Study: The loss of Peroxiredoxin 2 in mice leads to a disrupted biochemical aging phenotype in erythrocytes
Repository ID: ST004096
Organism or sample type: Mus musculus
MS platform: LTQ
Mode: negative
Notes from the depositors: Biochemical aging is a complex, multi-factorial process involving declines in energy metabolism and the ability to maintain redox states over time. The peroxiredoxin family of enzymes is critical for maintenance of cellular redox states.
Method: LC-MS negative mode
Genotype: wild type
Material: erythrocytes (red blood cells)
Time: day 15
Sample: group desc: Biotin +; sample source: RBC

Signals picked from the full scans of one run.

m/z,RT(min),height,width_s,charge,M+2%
397.1,4.97,1.3e3,2,-,-
390.9,4.97,1.3e3,8,-,-
346.6,4.97,1.2e3,3,-,-
481.4,4.97,1.2e3,3,-,-
607.2,4.97,1.0e3,2,-,-
505.7,4.97,1.0e3,3,-,-
462.3,4.97,1.0e3,2,-,-
575.0,4.97,9.3e2,5,-,-
446.2,4.97,1.7e3,6,-,-
362.5,4.97,1.6e3,2,-,-
494.4,4.97,9.7e2,7,-,-
496.3,4.97,9.6e2,3,-,-
461.3,4.98,1.7e3,2,-,-
261.5,4.98,1.7e3,3,-,-
372.4,4.98,1.6e3,2,-,-
499.0,4.98,1.4e3,2,-,-
489.9,4.98,1.4e3,3,-,-
370.6,4.98,1.3e3,2,-,-
680.2,4.98,1.1e3,7,-,-
407.6,4.98,1.0e3,3,-,-
448.4,4.98,9.6e2,2,-,-
456.2,4.99,4.4e3,2,1,-
708.0,4.99,2.1e3,4,-,-
374.6,4.99,1.9e3,12,-,-
570.4,4.99,1.6e3,4,-,-
856.5,4.99,1.6e3,2,-,-
222.2,4.99,1.6e3,5,-,-
694.1,4.99,1.6e3,9,-,-
290.2,4.99,1.3e3,2,-,-
883.5,4.99,1.3e3,3,-,-
523.7,4.99,1.1e3,2,-,-
536.1,4.99,1.0e3,2,-,-
250.3,5.00,6.7e3,2,-,-
402.7,5.00,1.8e3,4,-,-
272.2,5.00,1.7e3,2,-,-
304.6,5.00,1.4e3,3,-,-
437.4,5.00,1.2e3,2,-,-
434.9,5.00,1.1e3,4,-,-
526.2,5.00,2.9e3,2,-,-
411.6,5.00,1.3e3,7,-,-
412.9,5.01,1.2e4,3,1,-
653.0,5.01,3.8e3,2,1,-
449.2,5.01,2.8e3,2,1,-
631.2,5.01,2.3e3,4,1,-
246.2,5.01,1.8e3,11,-,-
411.2,5.01,1.5e3,4,-,-
718.4,5.01,1.4e3,2,-,-
660.2,5.01,1.1e3,2,-,-
327.2,5.02,9.4e3,3,-,-
321.1,5.02,2.8e3,3,-,-
308.7,5.02,2.2e3,4,-,-
303.5,5.02,9.9e2,7,-,-
266.4,5.03,8.9e3,2,-,-
248.4,5.03,2.2e3,4,-,-
357.4,5.03,1.3e3,10,-,-
506.5,5.03,1.3e3,3,-,-
860.9,5.03,1.1e3,4,-,-
325.1,5.03,5.3e3,8,-,-
361.1,5.03,2.0e3,5,-,-
263.2,5.03,1.5e3,2,-,-
395.9,5.03,1.2e3,4,-,-
336.4,5.03,1.1e3,5,-,-
288.0,5.03,1.0e3,4,-,-
248.1,5.03,9.6e2,3,-,-
310.3,5.03,9.6e2,3,-,-
520.1,5.03,9.3e2,4,-,-
228.3,5.04,4.7e3,5,-,-
581.1,5.04,9.8e2,2,-,-
392.9,5.05,2.5e3,5,-,-
509.3,5.05,1.6e3,6,-,-
302.8,5.05,1.4e3,2,-,-
455.6,5.05,1.1e3,4,-,-
656.0,5.05,1.1e3,3,-,-
901.9,5.05,1.0e3,3,-,-
469.4,5.05,9.8e2,4,-,-
403.2,5.06,3.0e3,2,-,-
328.9,5.06,2.7e3,4,-,-
440.3,5.06,2.3e3,8,-,-
492.3,5.06,1.2e3,5,-,-
298.3,5.06,1.2e4,2,-,-
377.4,5.06,3.9e3,3,-,-
817.5,5.06,2.5e3,4,-,-
453.1,5.06,1.9e3,2,-,-
350.3,5.06,1.5e3,7,-,-
337.3,5.06,1.5e3,4,-,-
511.5,5.06,1.4e3,4,-,-
360.0,5.06,1.2e3,3,-,-
443.3,5.06,1.1e3,4,-,-
481.6,5.06,1.0e3,3,-,-
291.3,5.07,8.9e3,2,-,-
378.8,5.07,5.2e3,2,-,-
221.2,5.07,5.1e3,2,-,-
210.2,5.07,3.2e3,4,-,-
384.4,5.07,2.8e3,4,-,-
338.1,5.07,2.2e3,2,-,-
684.2,5.07,1.4e3,3,-,-
871.1,5.07,1.4e3,6,-,-
512.3,5.07,1.4e3,3,-,-
491.4,5.07,1.2e3,5,-,-
574.0,5.07,1.1e3,3,1,-
267.3,5.08,9.7e3,3,-,-
311.3,5.08,8.4e3,2,-,-
648.1,5.08,5.0e3,3,1,-
268.4,5.08,3.6e3,4,-,-
428.6,5.08,2.5e3,2,-,-
722.1,5.08,2.1e3,2,-,-
635.2,5.08,1.9e3,3,-,-
544.0,5.08,1.6e3,4,-,-
552.6,5.08,1.4e3,3,-,-
276.0,5.08,1.3e3,2,-,-
299.2,5.09,1.1e4,2,-,-
454.1,5.09,4.3e3,2,-,-
324.6,5.09,3.0e3,2,-,-
634.2,5.09,2.7e3,4,-,-
423.2,5.09,1.9e3,3,-,-
363.2,5.09,1.9e3,4,-,-
366.5,5.09,1.4e3,3,-,-
861.3,5.09,1.4e3,4,-,-
714.3,5.09,1.3e3,1,-,-
700.3,5.09,9.5e2,5,-,-
264.4,5.09,2.7e3,3,-,-
580.2,5.09,1.8e3,2,-,-
464.3,5.09,9.5e2,4,-,-
266.4,5.10,1.1e4,2,-,-
265.4,5.10,3.8e3,3,-,-
375.4,5.10,2.3e3,3,-,-
427.1,5.10,2.0e3,3,-,-
349.2,5.10,1.7e3,7,-,-
410.2,5.10,1.5e3,3,-,-
614.4,5.10,1.0e3,5,-,-
436.4,5.10,1.0e3,2,-,-
588.3,5.10,1.0e3,8,-,-
584.2,5.10,9.3e2,3,-,-
206.3,5.11,1.1e4,2,-,-
348.6,5.11,6.2e3,2,-,-
344.2,5.11,4.7e3,2,-,-
424.5,5.11,3.7e3,2,-,-
363.0,5.11,2.4e3,3,-,-
448.3,5.11,2.2e3,3,-,-
372.2,5.11,2.1e3,4,-,-
218.2,5.11,1.9e3,5,-,-
698.3,5.11,1.7e3,10,-,-
860.3,5.11,1.6e3,2,-,-
414.4,5.11,1.4e3,4,-,-
884.7,5.11,1.4e3,2,-,-
472.7,5.11,1.3e3,5,-,-
288.0,5.11,1.3e3,3,-,-
498.6,5.11,1.3e3,7,-,-
459.2,5.11,1.2e3,6,-,-
663.3,5.11,1.0e3,4,-,-
558.2,5.11,9.5e2,4,-,-
336.1,5.11,4.9e3,3,-,-
424.2,5.11,3.4e3,2,-,-
361.3,5.11,2.6e3,10,-,-
374.1,5.11,1.8e3,5,-,-
441.4,5.11,1.6e3,5,-,-
381.3,5.11,1.5e3,2,-,-
749.9,5.11,1.4e3,4,-,-
527.8,5.11,1.1e3,5,-,-
740.3,5.11,1.0e3,5,-,-
524.5,5.12,4.9e3,3,-,-
209.2,5.12,3.2e3,6,-,-
462.8,5.12,3.1e3,3,-,-
388.3,5.12,1.9e3,2,-,-
216.5,5.12,1.7e3,6,-,-
356.9,5.13,6.3e3,3,-,-
554.4,5.13,3.3e3,2,1,-
336.9,5.13,2.3e3,4,-,-
497.4,5.13,1.8e3,4,-,-
872.9,5.13,1.5e3,2,-,-
495.4,5.13,1.5e3,7,-,-
304.4,5.13,1.3e3,4,-,-
418.5,5.14,5.2e3,4,1,-
274.2,5.14,2.7e3,2,-,-
502.3,5.14,2.5e3,5,-,-
296.5,5.14,2.2e3,3,-,-
142.2,5.14,2.1e3,3,-,-
734.3,5.14,1.8e3,3,-,-
321.9,5.14,1.6e3,4,-,-
485.3,5.14,1.4e3,6,-,-
541.6,5.14,1.4e3,3,-,-
483.2,5.14,1.2e3,4,-,-
516.4,5.14,1.1e3,4,-,-
362.7,5.14,7.6e3,7,-,-
273.1,5.14,7.2e3,2,-,-
712.2,5.14,5.1e3,3,1,-
517.3,5.14,2.9e3,2,-,-
320.6,5.14,2.8e3,13,-,-
540.2,5.14,2.5e3,2,-,-
480.3,5.14,1.7e3,3,-,-
581.4,5.14,1.5e3,2,-,-
525.6,5.14,1.4e3,3,-,-
580.4,5.14,1.4e3,2,-,-
515.5,5.14,1.3e3,4,-,-
877.4,5.14,9.7e2,3,-,-
390.1,5.15,6.5e3,1,-,-
389.3,5.15,5.2e3,2,-,-
365.2,5.15,2.5e3,9,-,-
577.3,5.15,1.8e3,3,-,-
662.1,5.15,1.4e3,2,-,-
835.2,5.15,9.7e2,7,-,-
285.3,5.16,8.8e3,2,-,-
301.1,5.16,8.7e3,3,-,-
370.7,5.16,8.7e3,2,-,-
315.3,5.16,6.1e3,9,-,-
376.1,5.16,4.2e3,6,-,-
831.1,5.16,2.2e3,5,-,-
501.3,5.16,2.2e3,3,-,-
579.3,5.16,2.0e3,6,-,-
714.2,5.16,1.9e3,7,-,-
439.2,5.16,1.8e3,6,-,-
627.0,5.16,1.4e3,3,-,-
325.2,5.16,1.1e4,2,-,-
364.1,5.16,5.4e3,5,-,-
432.2,5.16,3.7e3,3,-,-
428.5,5.16,2.1e3,4,-,-
604.3,5.16,1.6e3,3,-,-
506.1,5.16,1.2e3,5,-,-
823.1,5.16,1.0e3,3,-,-
378.4,5.17,1.1e4,4,-,-
377.5,5.17,5.3e3,4,-,-
424.2,5.17,4.6e3,2,-,-
174.1,5.17,3.2e3,6,-,-
442.9,5.17,2.5e3,3,-,-
337.3,5.17,2.1e3,4,-,-
658.1,5.17,2.1e3,4,-,-
308.2,5.17,1.9e3,3,-,-
456.4,5.17,1.5e3,3,-,-
560.2,5.17,1.5e3,4,-,-
291.2,5.18,1.2e4,3,-,-
488.4,5.18,3.0e3,2,-,-
374.4,5.18,2.9e3,8,-,-
392.2,5.18,2.9e3,3,-,-
350.5,5.18,2.0e3,3,-,-
658.4,5.18,1.9e3,5,-,-
431.3,5.18,1.9e3,4,-,-
660.1,5.18,1.5e3,3,-,-
821.2,5.18,1.3e3,5,-,-
749.4,5.18,1.3e3,4,-,-
472.2,5.18,1.3e3,2,-,-
444.2,5.18,1.3e3,5,-,-
455.3,5.18,1.2e3,8,-,-
931.8,5.18,1.1e3,4,-,-
355.2,5.19,1.1e4,3,-,-
379.2,5.19,7.9e3,3,-,-
380.2,5.19,7.7e3,1,-,-
256.4,5.19,7.3e3,10,-,-
756.3,5.19,4.6e3,2,1,30
356.3,5.19,4.6e3,4,-,-
861.0,5.19,2.6e3,4,1,-
288.3,5.19,2.6e3,5,-,-
506.7,5.19,1.5e3,5,-,-
501.7,5.19,1.2e3,5,-,-
534.4,5.19,1.1e3,5,-,-
518.3,5.19,1.1e3,4,-,-
463.3,5.19,1.1e4,4,-,-
818.1,5.19,1.0e4,14,-,-
111.3,5.19,5.6e3,4,-,-
263.2,5.19,5.5e3,8,-,-
372.8,5.19,4.6e3,5,-,-
352.4,5.19,3.9e3,5,-,-
871.3,5.19,2.6e3,6,-,-
208.2,5.19,1.8e3,5,-,-
599.1,5.19,1.5e3,3,-,-
596.2,5.19,1.4e3,3,-,-
620.1,5.19,1.2e3,6,-,-
882.3,5.19,1.1e3,3,-,-
464.8,5.20,8.2e3,2,-,-
460.4,5.20,5.7e3,3,-,-
462.5,5.20,4.2e3,5,-,-
147.1,5.20,4.0e3,21,-,-
154.1,5.20,2.9e3,7,-,-
820.2,5.20,2.4e3,7,-,-
903.0,5.20,2.1e3,3,-,-
458.4,5.20,1.9e3,3,-,-
901.5,5.20,1.7e3,7,-,-
499.4,5.20,1.6e3,5,-,-
745.4,5.20,1.3e3,3,-,-
824.4,5.20,1.3e3,3,-,-
223.3,5.21,8.6e3,2,1,-
400.2,5.21,7.0e3,4,-,-
485.5,5.21,4.0e3,2,-,-
884.1,5.21,3.6e3,5,-,-
240.2,5.21,2.6e3,3,-,-
497.3,5.21,2.1e3,6,-,-
902.0,5.21,1.6e3,5,-,-
520.1,5.21,1.5e3,3,-,-
320.5,5.22,1.0e4,5,-,-
387.2,5.22,8.1e3,2,-,-
309.3,5.22,6.8e3,4,-,-
770.2,5.22,6.6e3,2,-,-
221.3,5.22,6.1e3,3,-,-
623.3,5.22,4.9e3,1,-,-
442.0,5.22,4.5e3,3,-,-
245.1,5.22,3.4e3,4,-,-
466.2,5.22,3.2e3,4,-,-
170.2,5.22,2.8e3,15,-,-
247.2,5.22,2.7e3,3,-,-
677.9,5.22,2.5e3,3,-,-
521.2,5.22,2.0e3,3,-,-
740.3,5.22,1.8e3,3,-,-
498.4,5.22,1.7e3,3,-,-
505.3,5.22,1.0e3,6,-,-
301.3,5.22,8.3e3,9,-,-
870.2,5.22,6.2e3,4,-,-
264.3,5.22,5.1e3,4,-,-
220.3,5.22,4.8e3,4,-,-
376.2,5.22,4.7e3,4,-,-
465.3,5.22,3.3e3,7,-,-
118.2,5.22,3.0e3,7,-,-
535.2,5.22,3.0e3,4,-,-
794.2,5.22,2.5e3,3,-,-
427.9,5.23,3.6e3,3,-,-
484.5,5.23,2.9e3,4,-,-
678.2,5.23,2.3e3,3,-,-
567.3,5.23,2.1e3,4,-,-
664.3,5.23,1.5e3,5,-,-
572.4,5.23,1.4e3,4,-,-
644.2,5.24,1.3e4,1,-,-
235.3,5.24,1.2e4,2,-,-
525.2,5.24,1.1e4,2,-,-
570.1,5.24,8.5e3,3,-,-
321.4,5.24,7.3e3,3,-,-
510.3,5.24,5.7e3,2,-,-
654.2,5.24,4.4e3,3,-,-
480.0,5.24,3.2e3,3,-,-
513.2,5.24,3.1e3,7,-,-
451.5,5.24,2.9e3,5,-,-
523.2,5.24,2.6e3,5,-,-
176.2,5.24,2.4e3,7,-,-
543.4,5.24,2.2e3,1,-,-
519.5,5.24,2.1e3,4,-,-
500.5,5.24,2.1e3,5,-,-
611.3,5.24,1.8e3,4,-,-
668.2,5.24,1.7e3,2,-,-
369.3,5.24,1.0e4,2,-,-
508.4,5.24,1.0e4,2,-,-
515.5,5.24,8.6e3,2,-,-
338.2,5.24,5.0e3,2,-,-
514.3,5.24,4.6e3,4,-,-
511.2,5.24,4.0e3,4,-,-
236.3,5.24,3.5e3,3,-,-
612.8,5.24,3.3e3,3,-,-
202.3,5.24,2.4e3,7,-,-
868.1,5.24,1.9e3,2,-,-
454.5,5.25,1.3e4,2,-,-
417.2,5.25,1.2e4,3,-,-
453.3,5.25,1.2e4,2,-,-
488.4,5.25,1.1e4,2,-,-
289.2,5.25,1.0e4,3,-,-
262.1,5.25,9.8e3,2,-,-
442.5,5.25,5.9e3,2,-,-
433.1,5.25,5.0e3,3,-,-
434.9,5.25,5.0e3,3,-,-
427.3,5.25,4.6e3,5,-,-
793.2,5.25,4.6e3,2,-,-
434.0,5.25,4.2e3,4,-,-
290.3,5.25,4.1e3,2,-,-
560.6,5.25,4.1e3,3,-,-
650.0,5.25,4.0e3,3,-,-
350.1,5.25,3.5e3,3,-,-
762.4,5.25,3.2e3,4,-,-
782.6,5.25,3.0e3,4,-,-
753.3,5.25,1.8e3,3,-,-
156.2,5.25,1.7e3,4,-,-
781.6,5.25,1.5e3,3,-,-
478.1,5.26,9.8e3,4,-,-
430.4,5.26,8.6e3,2,-,-
819.2,5.26,7.4e3,14,-,-
480.2,5.26,6.3e3,3,-,-
487.4,5.26,6.3e3,2,-,-
312.6,5.26,5.7e3,3,-,-
424.5,5.26,5.6e3,2,-,-
282.4,5.26,5.3e3,4,-,-
323.4,5.26,5.1e3,3,-,-
153.1,5.26,4.1e3,13,-,-
471.4,5.26,3.6e3,3,-,-
790.6,5.26,3.5e3,2,-,-
408.4,5.26,3.1e3,3,-,-
624.4,5.26,2.8e3,3,-,-
544.4,5.26,2.0e3,5,-,-
503.5,5.26,2.0e3,5,-,-
584.2,5.26,1.8e3,5,-,-
475.1,5.27,6.8e3,5,-,-
464.6,5.27,6.6e3,2,-,-
343.2,5.27,5.3e3,7,-,-
745.4,5.27,4.1e3,6,-,-
527.2,5.27,3.7e3,3,-,-
469.3,5.27,3.3e3,2,-,-
234.3,5.27,2.1e3,7,-,-
777.4,5.27,1.4e3,3,-,-
339.4,5.27,1.3e4,4,-,-
792.1,5.27,9.2e3,3,-,-
406.5,5.27,9.1e3,3,-,-
730.4,5.27,6.7e3,1,1,-
389.3,5.27,6.5e3,5,-,-
448.5,5.27,4.6e3,4,-,-
549.2,5.27,3.2e3,3,-,-
555.7,5.27,2.7e3,7,-,-
308.2,5.28,9.5e3,3,-,-
